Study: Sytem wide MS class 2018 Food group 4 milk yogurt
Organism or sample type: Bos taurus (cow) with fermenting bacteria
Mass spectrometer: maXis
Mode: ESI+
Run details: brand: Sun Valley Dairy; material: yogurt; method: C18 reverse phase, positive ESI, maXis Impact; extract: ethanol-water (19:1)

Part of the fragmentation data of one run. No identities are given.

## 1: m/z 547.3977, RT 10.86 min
243.157|8
244.163|5
265.142|10
409.336|6
437.367|16
438.366|6
459.343|8
547.397|100

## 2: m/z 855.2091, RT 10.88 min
223.065|10
285.011|12
299.064|16
355.070|33
356.073|25
357.069|22
359.026|12
361.023|10
431.085|8
855.205|100

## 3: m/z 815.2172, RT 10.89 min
149.045|23
167.055|25
239.095|83
285.009|36
299.062|71
300.062|26
355.070|100
356.070|35
357.070|32
359.029|32

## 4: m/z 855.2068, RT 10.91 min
223.065|8
285.010|8
299.064|12
355.070|24
356.070|20
357.069|20
359.028|11
360.030|9
361.026|9
855.206|100

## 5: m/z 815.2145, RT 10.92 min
149.046|28
167.056|30
225.042|23
239.095|57
285.010|32
299.062|89
300.062|24
355.070|100
356.071|35
359.027|40

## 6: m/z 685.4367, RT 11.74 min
685.434|100

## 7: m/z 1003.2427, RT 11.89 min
299.070|2
301.061|2
355.068|4
356.078|2
357.068|4
359.035|2
371.102|3
372.099|2
446.118|2
1003.243|100

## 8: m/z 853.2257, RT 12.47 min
216.003|5
299.058|7
355.072|6
356.071|8
853.225|100

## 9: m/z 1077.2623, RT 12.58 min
355.065|6
356.079|8
1077.262|100

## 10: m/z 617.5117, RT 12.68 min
413.974|10
457.982|10
477.990|9
540.006|38
615.580|11
617.511|100

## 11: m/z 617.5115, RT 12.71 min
339.291|12
393.975|13
413.974|14
455.987|11
475.989|12
477.989|25
540.007|48
558.011|20
615.576|20
617.509|100

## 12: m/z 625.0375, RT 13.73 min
477.989|4
540.006|11
558.016|4
622.029|100
623.032|18

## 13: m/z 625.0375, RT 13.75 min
477.989|4
540.006|12
558.017|4
622.029|100
623.032|17
